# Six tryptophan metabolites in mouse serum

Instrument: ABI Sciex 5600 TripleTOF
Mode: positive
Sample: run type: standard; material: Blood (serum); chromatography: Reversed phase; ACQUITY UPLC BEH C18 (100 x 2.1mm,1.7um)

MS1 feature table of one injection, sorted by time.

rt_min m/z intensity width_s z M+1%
8.52 215.0870 1.0e2 19 - -
8.52 297.1643 9.7e1 36 - -
8.52 97.9551 8.4e1 14 - -
8.52 481.2626 7.9e1 10 - -
8.52 161.0115 7.2e1 17 - -
8.55 353.1574 7.2e1 24 - -
8.55 253.1047 5.4e1 17 - -
8.59 309.2267 4.0e2 26 - -
8.59 55.0083 3.0e2 31 - -
8.59 245.0996 1.1e2 24 - -
8.59 437.2317 8.3e1 33 - -
8.59 181.0842 5.7e1 17 - -
8.63 429.2466 1.2e2 31 - -
8.63 347.1901 1.1e2 17 - -
8.63 69.0157 7.9e1 24 - -
8.63 155.0692 6.8e1 31 - -
8.67 184.1151 9.9e2 10 - -
8.67 345.1892 2.8e2 14 - -
8.67 417.2099 2.7e2 10 - -
8.67 363.1804 1.7e2 21 - -
8.67 432.2774 1.7e2 36 - -
8.67 274.1709 1.4e2 38 - -
8.67 355.1717 1.1e2 24 - -
8.67 314.1656 1.0e2 24 - -
8.67 314.9062 9.5e1 12 - -
8.67 214.1098 9.0e1 17 - -
8.67 357.1495 8.6e1 21 - -
8.67 191.9386 6.7e1 14 - -
8.67 116.9723 4.7e1 26 - -
8.71 329.1939 6.2e2 14 - -
8.71 311.1481 3.9e2 10 - -
8.71 277.1030 3.7e2 19 - -
8.71 301.1398 3.4e2 12 - -
8.71 217.9565 3.1e2 14 - -
8.71 316.1802 2.6e2 12 - -
8.71 401.2098 2.5e2 14 - -
8.71 367.2099 2.4e2 17 - -
8.71 365.1938 2.1e2 12 - -
8.71 351.0988 2.0e2 24 - -
8.71 215.0893 1.8e2 21 - -
8.71 251.1831 1.8e2 12 - -
8.71 70.9908 1.5e2 17 - -
8.71 128.9717 1.5e2 14 - -
8.71 153.0905 1.3e2 36 - -
8.71 177.0898 1.3e2 17 - -
8.71 207.0998 1.2e2 26 - -
8.71 247.8920 1.1e2 17 - -
8.71 123.1003 1.1e2 12 - -
8.71 123.1163 9.3e1 21 - -
8.71 252.1586 8.9e1 31 - -
8.71 242.8861 8.7e1 24 - -
8.71 193.0820 7.8e1 24 - -
8.71 54.4970 6.2e1 31 - -
8.79 199.1317 1.1e2 10 - -
8.79 56.0493 7.8e1 74 - -
8.79 73.5320 7.6e1 17 - -
8.79 144.9821 6.6e1 31 - -
8.79 418.2462 6.4e1 17 - -
8.83 371.3157 1.1e2 50 - -
8.83 247.0939 7.8e1 10 - -
8.83 327.1406 7.3e1 31 - -
8.87 784.5849 2.0e2 14 - -
8.87 233.1152 1.7e2 12 - -
8.87 426.3076 9.8e1 21 - -
8.87 315.1389 7.8e1 12 - -
8.87 245.0785 7.5e1 38 - -
8.87 276.1190 6.6e1 14 - -
8.87 115.0745 6.1e1 26 - -
8.87 157.1207 4.3e1 17 - -
8.91 275.8916 4.3e2 17 - -
8.91 369.1901 3.0e2 14 - -
8.91 81.9369 2.7e2 59 - -
8.91 305.1606 2.5e2 29 - -
8.91 271.1148 2.2e2 19 - -
8.91 251.1632 2.2e2 14 - -
8.91 483.3532 1.8e2 17 - -
8.91 526.2909 1.6e2 12 - -
8.91 299.1103 1.4e2 14 - -
8.91 381.1895 1.3e2 38 - -
8.91 296.8593 1.2e2 17 - -
8.91 67.5205 1.1e2 19 - -
8.91 267.1566 1.1e2 14 - -
8.91 87.9368 1.0e2 26 - -
8.91 294.8626 9.8e1 29 - -
8.95 417.1655 3.0e2 14 - -
8.95 481.2614 9.5e1 17 - -
8.95 293.1718 7.0e1 24 - -
8.95 327.0788 6.8e1 24 - -
8.95 398.7642 6.5e1 24 - -
8.99 297.1304 7.7e1 17 - -
8.99 338.2157 6.7e1 24 - -
8.99 155.0010 5.7e1 38 - -
9.03 383.2037 1.0e2 14 - -
9.07 277.1062 1.6e2 26 - -
9.07 289.1281 1.5e2 29 - -
9.07 234.0952 1.2e2 29 - -
9.07 375.2317 8.3e1 19 - -
9.11 373.1826 3.6e2 12 - -
9.11 275.1619 3.1e2 12 - -
9.11 459.2548 3.0e2 24 - -
9.11 223.1304 2.6e2 12 - -
9.11 138.9732 2.5e2 10 - -
9.11 148.9310 2.4e2 10 - -
9.11 311.1835 2.4e2 14 - -
9.11 171.9924 2.1e2 12 - -
9.11 209.1168 1.6e2 21 - -
9.11 367.2063 1.5e2 17 - -
9.11 785.5913 1.5e2 14 - -
9.11 101.9641 1.2e2 36 - -
9.11 321.1357 1.2e2 26 - -
9.11 351.1817 1.0e2 26 - -
9.11 327.1444 7.3e1 26 - -
9.11 216.1291 5.9e1 24 - -
9.15 367.2667 6.0e2 14 - -
9.15 327.1767 4.1e2 19 - -
9.15 222.1474 3.7e2 12 - -
9.15 336.1271 3.3e2 14 - -
9.15 393.2968 3.3e2 48 - -
9.15 142.9646 3.1e2 86 - -
9.15 185.0785 2.7e2 45 - -
9.15 409.2778 2.6e2 14 - -
9.15 277.1403 1.9e2 12 - -
9.15 275.8885 1.5e2 52 - -
9.15 177.0900 1.5e2 7 - -
9.15 353.1542 1.3e2 14 - -
9.15 155.1065 1.3e2 17 - -
9.15 123.0799 1.3e2 24 - -
9.15 804.5533 1.2e2 12 - -
9.15 356.2797 1.1e2 29 - -
9.15 397.1837 9.6e1 14 - -
9.15 352.2347 8.0e1 21 - -
9.15 91.5042 6.8e1 19 - -
9.15 73.9443 6.1e1 31 - -
9.19 350.0673 2.8e2 14 - -
9.19 760.5732 1.6e2 24 - -
9.19 807.5666 7.9e1 21 - -
9.19 281.1735 7.9e1 17 - -
9.23 293.1375 1.1e2 48 - -
9.23 351.1031 8.0e1 19 - -
9.27 303.1225 2.2e2 26 - -
9.27 277.1023 1.7e2 14 - -
9.27 191.1045 1.5e2 43 - -
9.27 261.1308 1.5e2 17 - -
9.27 372.1027 1.4e2 59 - -
9.27 225.9123 1.4e2 164 - -
9.27 239.1278 1.4e2 36 - -
9.27 368.2648 1.4e2 21 - -
9.31 117.9343 5.8e2 359 - -
9.31 323.1820 3.3e2 12 - -
9.31 156.9657 3.1e2 114 - -
9.31 114.9705 2.8e2 48 - -
9.31 251.1260 2.8e2 12 - -
9.31 305.1623 2.7e2 14 - -
9.31 294.1924 2.5e2 10 - -
9.31 415.2290 2.2e2 14 - -
9.31 137.9640 2.1e2 31 - -
9.31 337.2225 2.1e2 19 - -
9.31 139.1114 1.9e2 17 - -
9.31 221.1505 1.9e2 19 - -
9.31 153.0923 1.6e2 12 - -
9.31 193.0831 1.5e2 19 - -
9.31 119.0873 1.3e2 31 - -
9.31 315.1417 9.4e1 14 - -
9.31 309.2034 9.3e1 29 - -
9.31 54.4968 7.8e1 40 - -
9.31 213.1479 7.7e1 19 - -
9.35 96.9606 6.0e2 554 - -
9.35 341.0332 5.0e2 7 - -
9.35 806.5652 4.9e2 17 - -
9.35 387.2334 4.8e2 10 - -
9.35 145.9290 3.4e2 24 - -
9.35 396.2569 3.4e2 12 - -
9.35 291.1576 3.2e2 14 - -
9.35 227.0893 3.0e2 14 - -
9.35 281.1686 2.9e2 7 - -
9.35 253.1419 2.6e2 31 - -
9.35 341.1564 2.4e2 12 - -
9.35 393.2106 2.3e2 24 - -
9.35 341.0933 2.2e2 31 - -
9.35 257.2456 1.8e2 10 - -
9.35 476.3030 1.6e2 24 - -
9.35 279.1211 1.4e2 24 - -
9.35 123.9653 1.4e2 83 - -
9.35 134.0807 1.3e2 38 - -
9.35 265.1788 1.2e2 14 - -
9.35 109.1006 1.0e2 50 - -
9.35 197.1168 8.0e1 14 - -
9.35 161.0123 7.2e1 33 - -
9.35 115.0762 6.1e1 21 - -
9.39 385.2200 1.3e2 40 - -
9.39 182.9844 1.1e2 29 - -
9.39 301.1405 1.0e2 26 - -
9.39 337.2270 9.2e1 17 - -
9.43 209.1153 8.2e1 38 - -
9.43 233.0785 7.7e1 38 - -
9.47 365.1946 2.8e2 36 - -
9.47 325.1641 1.8e2 21 - -
9.47 475.2875 1.5e2 67 - -
9.47 502.2910 1.2e2 48 - -
9.47 337.1659 9.9e1 21 - -
9.47 379.1723 7.8e1 14 - -
9.51 236.9382 4.9e2 10 - -
9.51 437.2340 4.5e2 12 - -
9.51 780.5528 4.3e2 19 - -
9.51 781.5575 3.9e2 14 - -
9.51 91.0139 3.1e2 10 - -
9.51 429.2475 3.1e2 14 - -
9.51 61.0395 2.8e2 252 - -
9.51 269.1366 2.8e2 26 - -
9.51 128.9699 2.7e2 24 - -
9.51 211.0934 2.5e2 31 - -
9.51 271.1151 2.0e2 17 - -
9.51 261.1102 2.0e2 19 - -
9.51 307.1878 1.8e2 81 - -
9.51 345.1888 1.7e2 21 - -
9.51 120.9676 1.6e2 17 - -
9.51 285.2778 1.5e2 33 - -
9.51 127.9749 1.4e2 21 - -
9.51 505.3328 1.2e2 50 - -
9.51 283.1537 1.1e2 17 - -
9.51 139.9861 1.1e2 33 - -
9.51 144.9828 1.0e2 36 - -
9.51 296.8647 9.2e1 21 - -
9.51 201.8870 7.6e1 40 - -
9.54 315.1779 6.5e2 29 - -
9.54 255.1210 3.7e2 33 - -
9.54 489.3007 3.7e2 12 - -
9.54 195.1361 3.4e2 10 - -
9.54 426.3098 2.4e2 12 - -
9.54 69.0118 2.2e2 43 - -
9.54 309.1663 2.0e2 12 - -
9.54 395.2667 2.0e2 14 - -
9.54 129.0522 1.6e2 21 - -
9.54 187.9221 1.6e2 17 - -
9.54 205.0859 1.6e2 19 - -
9.54 288.9221 1.2e2 19 - -
9.54 139.9631 1.2e2 62 - -
9.54 186.9802 1.2e2 33 - -
9.54 265.1422 9.4e1 36 - -
9.54 445.2362 9.1e1 19 - -
9.54 425.2160 8.9e1 17 - -
9.54 234.0993 8.8e1 19 - -
9.58 235.1687 7.3e1 40 - -
9.58 262.8567 6.8e1 19 - -
9.58 351.1788 6.4e1 31 - -
9.62 55.0104 3.1e2 21 - -
9.62 235.1317 1.6e2 97 - -
9.62 215.0889 7.7e1 45 - -
9.66 183.1356 8.1e2 14 - -
9.66 397.1819 1.6e2 48 - -
9.66 209.9345 1.3e2 36 - -
9.66 294.8618 1.2e2 24 - -
9.66 363.1752 1.1e2 24 - -
9.66 230.8913 9.3e1 17 - -
9.66 167.9166 8.2e1 38 - -
9.66 253.1053 7.0e1 21 - -
9.70 356.2813 3.7e2 12 - -
9.70 349.1969 3.6e2 12 - -
9.70 329.1576 3.3e2 31 - -
9.70 401.2145 3.2e2 10 - -
9.70 214.1132 2.8e2 17 - -
9.70 279.1583 2.7e2 31 - -
9.70 239.1264 2.4e2 26 - -
9.70 153.1281 2.3e2 12 - -
9.70 171.0637 2.2e2 14 - -
9.70 293.1974 2.1e2 24 - -
9.70 367.2079 2.1e2 10 - -
9.70 223.9887 2.1e2 26 - -
9.70 125.0942 1.9e2 12 - -
9.70 213.1465 1.8e2 10 - -
9.70 293.1720 1.5e2 38 - -
9.70 179.1046 1.5e2 12 - -
9.70 140.9959 1.4e2 74 - -
9.70 112.0053 1.3e2 29 - -
9.70 191.9354 1.1e2 29 - -
9.70 123.0989 1.1e2 50 - -
9.70 367.1737 1.1e2 12 - -
9.70 339.1456 7.6e1 21 - -
9.70 178.1216 7.4e1 24 - -
9.74 337.2211 1.0e2 24 - -
9.78 445.2766 1.2e2 12 - -
9.78 308.2070 8.0e1 19 - -
9.82 249.1451 1.1e2 21 - -
9.82 263.1597 8.8e1 24 - -
9.86 316.1788 1.8e2 38 - -
9.86 249.1856 1.3e2 52 - -
9.86 283.1190 9.6e1 31 - -
9.86 210.9341 8.6e1 31 - -
9.86 341.1969 8.4e1 14 - -
9.86 371.3592 7.8e1 24 - -
9.86 325.1604 7.2e1 19 - -
9.86 417.2082 5.8e1 21 - -
9.90 271.1512 8.4e2 10 - -
9.90 301.1615 5.3e2 31 - -
9.90 387.2367 5.3e2 19 - -
9.90 371.1016 4.1e2 14 - -
9.90 89.9395 3.9e2 587 - -
9.90 417.2468 3.8e2 21 - -
9.90 305.1592 3.4e2 38 - -
9.90 239.0893 3.0e2 12 - -
9.90 403.2324 2.7e2 12 - -
9.90 352.2341 1.9e2 10 - -
9.90 358.1990 1.8e2 50 - -
9.90 279.0935 1.6e2 43 - -
9.90 373.0988 1.6e2 36 - -
9.90 321.1693 1.4e2 31 - -
9.90 87.9242 1.3e2 50 - -
9.90 101.0591 1.2e2 17 - -
9.90 304.8936 1.2e2 26 - -
9.90 151.0354 1.2e2 24 - -
9.90 56.9411 1.1e2 21 - -
9.90 67.5224 1.0e2 12 - -
9.90 89.5073 1.0e2 45 - -
9.90 243.0553 8.4e1 12 - -
9.90 97.9533 4.0e1 12 - -
9.94 389.2511 1.1e3 17 1 26
9.94 369.1927 1.7e2 100 - -
9.94 69.0446 8.2e1 121 - -
9.98 299.1098 5.5e2 14 - -
9.98 367.2688 3.7e2 21 - -
9.98 261.1322 1.1e2 17 - -
9.98 256.0811 1.1e2 29 - -
10.02 73.0282 5.2e2 10 - -
10.02 262.0498 5.2e2 10 - -
10.02 212.4421 3.5e2 10 - -
10.02 55.9341 3.1e2 641 - -
10.02 527.2939 3.0e2 19 - -
10.02 135.0654 2.9e2 12 - -
10.02 245.0990 2.6e2 12 - -
10.02 371.2066 2.0e2 50 - -
10.02 289.1250 1.8e2 21 - -
10.02 341.1583 1.7e2 21 - -
10.02 337.1126 1.6e2 19 - -
10.02 249.1479 1.5e2 31 - -
10.02 211.1689 1.5e2 14 - -
10.02 87.9361 1.2e2 38 - -
10.02 195.1389 9.9e1 17 - -
10.02 207.0987 8.6e1 14 - -
10.06 447.2886 2.9e2 12 - -
10.06 347.1846 2.4e2 14 - -
10.06 251.1853 2.2e2 17 - -
10.06 414.2702 1.8e2 33 - -
10.06 158.1531 1.4e2 17 - -
10.06 445.2736 1.4e2 24 - -
10.06 125.0956 1.4e2 17 - -
10.06 484.3458 1.4e2 14 - -
10.06 453.3021 1.4e2 29 - -
10.06 275.1640 1.3e2 38 - -
10.06 313.1415 1.2e2 38 - -
10.06 293.1944 1.2e2 14 - -
10.10 258.8866 2.7e2 33 - -
10.10 353.1631 2.3e2 12 - -
10.10 784.5878 2.2e2 31 - -
10.10 235.1277 2.0e2 14 - -
10.10 337.2284 1.9e2 24 - -
10.10 110.9602 1.8e2 78 - -
10.10 459.2586 1.8e2 48 - -
10.10 437.2358 1.6e2 40 - -
10.10 252.1604 1.4e2 17 - -
10.10 277.1411 1.3e2 36 - -
10.10 412.2910 1.2e2 21 - -
10.10 351.2095 1.2e2 26 - -
10.10 223.1314 1.2e2 36 - -
10.10 309.1658 1.1e2 19 - -
10.10 94.9652 1.1e2 21 - -
10.10 247.8928 8.4e1 45 - -
10.10 111.0100 7.7e1 36 - -
10.10 91.5046 5.8e1 14 - -
10.14 133.9286 2.8e2 169 - -
10.14 123.0812 1.1e2 26 - -
10.14 148.9325 1.0e2 52 - -
10.14 225.1477 1.0e2 14 - -
10.14 370.8347 9.3e1 26 - -
10.14 274.1711 8.2e1 38 - -
10.14 250.1790 7.8e1 48 - -
10.14 153.0913 7.4e1 38 - -
10.18 151.0748 7.5e2 10 - -
10.18 193.1571 3.3e2 14 - -
10.18 233.1515 3.0e2 21 - -
10.18 283.1525 2.1e2 17 - -
10.18 263.0235 1.9e2 10 - -
10.18 327.1438 1.3e2 29 - -
10.18 481.2580 1.0e2 17 - -
10.22 202.2164 2.3e2 12 - -
10.22 345.1476 1.4e2 12 - -
10.22 365.1916 1.2e2 17 - -
10.22 210.9381 8.4e1 12 - -
10.26 261.1321 1.4e2 36 - -
10.26 327.1754 1.1e2 14 - -
10.26 237.1488 1.1e2 17 - -
10.26 352.2392 1.1e2 17 - -
10.26 294.8618 1.0e2 24 - -
10.26 356.2804 9.9e1 24 - -
10.26 323.1460 9.6e1 57 - -
10.26 341.1942 8.8e1 14 - -
10.26 483.3509 8.0e1 24 - -
10.30 257.1366 9.4e2 10 - -
10.30 447.2931 4.3e2 14 - -
10.30 267.1561 3.2e2 26 - -
10.30 185.1147 3.0e2 10 - -
